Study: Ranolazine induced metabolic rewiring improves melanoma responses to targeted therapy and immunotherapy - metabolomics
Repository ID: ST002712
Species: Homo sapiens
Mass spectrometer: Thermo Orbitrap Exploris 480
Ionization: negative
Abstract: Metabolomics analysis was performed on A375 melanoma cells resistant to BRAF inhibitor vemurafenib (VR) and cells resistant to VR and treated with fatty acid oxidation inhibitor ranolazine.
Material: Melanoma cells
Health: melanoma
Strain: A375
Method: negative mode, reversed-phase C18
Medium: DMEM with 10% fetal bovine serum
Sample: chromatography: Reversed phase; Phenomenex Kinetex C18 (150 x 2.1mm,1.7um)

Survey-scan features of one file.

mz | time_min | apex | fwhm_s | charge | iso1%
911.566 | 3.76 | 6.2e4 | 2 | - | -
301.129 | 3.76 | 6.2e4 | 4 | - | -
99.045 | 3.76 | 6.2e4 | 4 | - | -
199.061 | 3.76 | 6.1e4 | 2 | - | -
175.043 | 3.76 | 5.6e4 | 1 | - | -
470.261 | 3.76 | 5.2e4 | 6 | - | -
375.082 | 3.77 | 6.1e5 | 1 | - | -
740.524 | 3.77 | 5.3e5 | 3 | 1 | 52
714.508 | 3.77 | 4.8e5 | 3 | 1 | 39
161.046 | 3.77 | 4.6e5 | 3 | - | -
810.529 | 3.77 | 4.2e5 | 2 | 1 | 54
470.152 | 3.77 | 3.6e5 | 2 | 1 | 20
138.971 | 3.77 | 3.6e5 | 2 | - | -
131.035 | 3.77 | 3.5e5 | 3 | - | -
159.066 | 3.77 | 3.1e5 | 3 | - | -
75.009 | 3.77 | 3.0e5 | 3 | - | -
812.546 | 3.77 | 2.9e5 | 2 | 1 | 46
774.532 | 3.77 | 2.8e5 | 3 | 1 | 51
215.093 | 3.77 | 2.8e5 | 4 | - | -
448.111 | 3.77 | 2.7e5 | 2 | 2 | 35
187.061 | 3.77 | 2.4e5 | 3 | - | -
861.550 | 3.77 | 2.3e5 | 2 | 1 | 69
721.502 | 3.77 | 2.2e5 | 3 | - | -
165.019 | 3.77 | 2.1e5 | 5 | - | -
87.617 | 3.77 | 2.0e5 | 2 | - | -
175.061 | 3.77 | 1.9e5 | 3 | - | -
808.513 | 3.77 | 1.8e5 | 3 | 1 | 50
761.954 | 3.77 | 1.7e5 | 2 | 2 | 84
720.498 | 3.77 | 1.7e5 | 3 | - | -
702.597 | 3.77 | 1.6e5 | 4 | - | -
103.040 | 3.77 | 1.6e5 | 6 | - | -
525.108 | 3.77 | 1.6e5 | 1 | - | -
774.545 | 3.77 | 1.6e5 | 2 | - | -
671.216 | 3.77 | 1.5e5 | 1 | - | -
449.295 | 3.77 | 1.4e5 | 3 | - | -
758.498 | 3.77 | 1.4e5 | 2 | 1 | 55
203.056 | 3.77 | 1.4e5 | 3 | - | -
784.514 | 3.77 | 1.3e5 | 2 | - | -
688.492 | 3.77 | 1.3e5 | 4 | 1 | 40
732.482 | 3.77 | 1.3e5 | 2 | - | -
219.087 | 3.77 | 1.3e5 | 4 | - | -
598.137 | 3.77 | 1.2e5 | 1 | - | -
171.066 | 3.77 | 1.2e5 | 3 | - | -
189.077 | 3.77 | 1.2e5 | 2 | - | -
782.497 | 3.77 | 1.1e5 | 2 | - | -
232.925 | 3.77 | 1.1e5 | 3 | - | -
93.001 | 3.77 | 1.1e5 | 3 | - | -
85.030 | 3.77 | 1.0e5 | 4 | - | -
832.514 | 3.77 | 1.0e5 | 2 | 1 | 79
607.422 | 3.77 | 9.9e4 | 2 | - | -
170.046 | 3.77 | 8.9e4 | 2 | - | -
849.549 | 3.77 | 8.8e4 | 2 | - | -
456.109 | 3.77 | 8.8e4 | 1 | - | -
752.524 | 3.77 | 8.8e4 | 3 | 1 | 57
913.581 | 3.77 | 8.7e4 | 2 | - | -
331.140 | 3.77 | 8.6e4 | 3 | - | -
341.109 | 3.77 | 8.3e4 | 2 | - | -
802.561 | 3.77 | 8.1e4 | 3 | - | -
80.280 | 3.77 | 7.7e4 | 3 | - | -
130.957 | 3.77 | 7.4e4 | 8 | - | -
199.098 | 3.77 | 7.3e4 | 5 | - | -
87.728 | 3.77 | 7.0e4 | 2 | - | -
647.466 | 3.77 | 6.9e4 | 2 | - | -
775.952 | 3.77 | 6.7e4 | 2 | - | -
297.244 | 3.77 | 6.5e4 | 13 | - | -
822.528 | 3.77 | 6.4e4 | 2 | - | -
735.518 | 3.77 | 6.4e4 | 2 | - | -
299.045 | 3.77 | 6.3e4 | 4 | - | -
132.030 | 3.77 | 6.2e4 | 2 | - | -
201.040 | 3.77 | 6.2e4 | 3 | - | -
136.991 | 3.77 | 5.8e4 | 4 | - | -
127.076 | 3.77 | 5.6e4 | 2 | - | -
205.072 | 3.77 | 5.6e4 | 4 | - | -
255.088 | 3.77 | 5.5e4 | 5 | - | -
419.329 | 3.77 | 5.4e4 | 4 | - | -
156.001 | 3.77 | 5.3e4 | 5 | - | -
83.170 | 3.77 | 5.2e4 | 2 | - | -
308.099 | 3.77 | 6.7e5 | 2 | 1 | 15
403.307 | 3.77 | 6.4e5 | 3 | - | -
160.936 | 3.77 | 6.1e5 | 2 | - | -
746.514 | 3.77 | 5.4e5 | 3 | - | -
764.524 | 3.77 | 5.4e5 | 3 | 1 | 50
641.370 | 3.77 | 3.6e5 | 3 | 1 | 41
791.541 | 3.77 | 3.4e5 | 3 | 1 | 25
299.099 | 3.77 | 3.4e5 | 7 | - | -
687.579 | 3.77 | 2.4e5 | 3 | 1 | 52
227.401 | 3.77 | 2.1e5 | 5 | - | -
617.482 | 3.77 | 2.0e5 | 3 | 1 | 42
431.338 | 3.77 | 1.9e5 | 2 | - | -
738.508 | 3.77 | 1.9e5 | 3 | 1 | 51
201.077 | 3.77 | 1.7e5 | 3 | - | -
579.358 | 3.77 | 1.6e5 | 3 | 1 | 53
814.561 | 3.77 | 1.4e5 | 2 | 1 | 63
772.531 | 3.77 | 1.4e5 | 3 | - | -
411.170 | 3.77 | 1.2e5 | 3 | - | -
257.103 | 3.77 | 1.1e5 | 3 | - | -
171.048 | 3.77 | 1.1e5 | 13 | - | -
215.051 | 3.77 | 1.1e5 | 4 | - | -
306.201 | 3.77 | 1.0e5 | 3 | - | -
217.108 | 3.77 | 1.0e5 | 3 | - | -
185.082 | 3.77 | 9.6e4 | 3 | - | -
583.378 | 3.77 | 9.1e4 | 2 | - | -
403.289 | 3.77 | 8.8e4 | 5 | - | -
240.077 | 3.77 | 8.3e4 | 5 | - | -
806.499 | 3.77 | 8.2e4 | 2 | - | -
257.140 | 3.77 | 8.1e4 | 3 | - | -
812.971 | 3.77 | 8.1e4 | 2 | 2 | 120
817.274 | 3.77 | 7.4e4 | 1 | - | -
161.936 | 3.77 | 7.1e4 | 2 | - | -
261.098 | 3.77 | 7.0e4 | 4 | - | -
593.406 | 3.77 | 6.9e4 | 4 | - | -
858.527 | 3.77 | 6.9e4 | 2 | - | -
760.946 | 3.77 | 6.9e4 | 2 | - | -
247.082 | 3.77 | 6.8e4 | 3 | - | -
830.532 | 3.77 | 6.8e4 | 2 | - | -
772.512 | 3.77 | 6.4e4 | 2 | - | -
317.161 | 3.77 | 6.3e4 | 3 | - | -
131.071 | 3.77 | 6.3e4 | 6 | - | -
307.194 | 3.77 | 6.0e4 | 3 | - | -
594.511 | 3.77 | 5.8e4 | 4 | - | -
755.448 | 3.77 | 5.7e4 | 2 | - | -
271.228 | 3.77 | 5.5e4 | 4 | - | -
285.134 | 3.77 | 5.3e4 | 4 | - | -
315.181 | 3.77 | 5.1e4 | 2 | - | -
436.283 | 3.78 | 5.0e5 | 2 | 1 | 24
445.354 | 3.78 | 3.0e5 | 2 | 1 | 29
145.051 | 3.78 | 2.5e5 | 3 | - | -
500.278 | 3.78 | 1.1e5 | 2 | - | -
189.059 | 3.78 | 7.8e4 | 3 | - | -
377.086 | 3.78 | 7.8e4 | 1 | - | -
144.923 | 3.78 | 6.3e4 | 2 | - | -
241.108 | 3.78 | 6.1e4 | 4 | - | -
524.279 | 3.78 | 5.5e4 | 1 | - | -
959.019 | 3.78 | 5.2e4 | 1 | - | -
343.267 | 3.78 | 5.2e4 | 6 | - | -
173.082 | 3.78 | 2.1e5 | 3 | - | -
208.935 | 3.78 | 2.1e5 | 2 | - | -
478.294 | 3.78 | 1.3e5 | 2 | - | -
201.113 | 3.78 | 8.5e4 | 6 | - | -
243.124 | 3.78 | 7.5e4 | 5 | - | -
670.656 | 3.78 | 7.2e4 | 1 | - | -
480.652 | 3.78 | 5.7e4 | 1 | - | -
187.098 | 3.78 | 2.2e5 | 3 | - | -
119.947 | 3.78 | 1.2e5 | 4 | - | -
958.517 | 3.78 | 1.0e5 | 2 | - | -
134.866 | 3.78 | 8.6e4 | 5 | - | -
136.863 | 3.78 | 8.1e4 | 4 | - | -
818.592 | 3.78 | 5.4e4 | 2 | - | -
526.294 | 3.78 | 5.3e4 | 2 | - | -
180.924 | 3.79 | 6.0e5 | 1 | - | -
482.255 | 3.79 | 3.7e5 | 3 | 2 | 46
182.922 | 3.79 | 3.0e5 | 1 | - | -
132.868 | 3.79 | 2.8e5 | 4 | - | -
102.957 | 3.79 | 2.1e5 | 4 | - | -
134.865 | 3.79 | 1.3e5 | 4 | - | -
134.047 | 3.79 | 8.4e4 | 4 | - | -
804.517 | 3.79 | 8.2e4 | 3 | - | -
462.299 | 3.79 | 7.5e4 | 4 | - | -
184.919 | 3.79 | 6.5e4 | 2 | - | -
390.102 | 3.79 | 5.3e4 | 1 | - | -
344.979 | 3.79 | 1.9e5 | 1 | - | -
100.934 | 3.79 | 1.5e5 | 3 | - | -
426.982 | 3.79 | 1.5e5 | 1 | - | -
262.976 | 3.79 | 1.4e5 | 1 | - | -
412.967 | 3.79 | 8.5e4 | 1 | - | -
171.028 | 3.79 | 6.1e4 | 2 | - | -
127.897 | 3.79 | 5.4e4 | 4 | - | -
330.964 | 3.79 | 5.3e4 | 1 | - | -
387.026 | 3.80 | 6.5e5 | 1 | - | -
373.011 | 3.80 | 5.3e5 | 1 | 1 | 11
209.004 | 3.80 | 4.8e5 | 1 | - | -
358.995 | 3.80 | 3.6e5 | 1 | - | -
263.097 | 3.80 | 3.5e5 | 1 | - | -
276.992 | 3.80 | 3.0e5 | 1 | - | -
129.976 | 3.80 | 2.8e5 | 1 | - | -
455.014 | 3.80 | 2.5e5 | 1 | - | -
234.976 | 3.80 | 2.2e5 | 1 | - | -
469.029 | 3.80 | 2.1e5 | 1 | - | -
440.998 | 3.80 | 2.0e5 | 1 | - | -
537.017 | 3.80 | 1.5e5 | 1 | - | -
143.991 | 3.80 | 1.2e5 | 2 | - | -
235.974 | 3.80 | 8.4e4 | 1 | - | -
157.012 | 3.80 | 8.0e4 | 1 | - | -
124.002 | 3.80 | 6.7e4 | 1 | - | -
156.991 | 3.80 | 3.2e5 | 2 | - | -
115.040 | 3.80 | 2.7e5 | 46 | - | -
129.056 | 3.80 | 2.5e5 | 31 | - | -
168.003 | 3.80 | 1.6e5 | 2 | - | -
179.056 | 3.80 | 1.1e5 | 9 | - | -
236.971 | 3.80 | 6.3e4 | 1 | - | -
481.247 | 3.80 | 6.1e4 | 2 | 2 | 51
146.966 | 3.81 | 4.9e5 | 2 | - | -
482.986 | 3.81 | 6.4e4 | 1 | - | -
241.075 | 3.81 | 6.2e4 | 12 | - | -
199.897 | 3.81 | 1.8e5 | 1 | - | -
118.924 | 3.81 | 1.7e5 | 1 | - | -
157.087 | 3.81 | 1.7e5 | 53 | - | -
173.956 | 3.81 | 1.0e5 | 3 | - | -
243.160 | 3.81 | 8.5e4 | 2 | - | -
200.945 | 3.81 | 5.2e4 | 4 | - | -
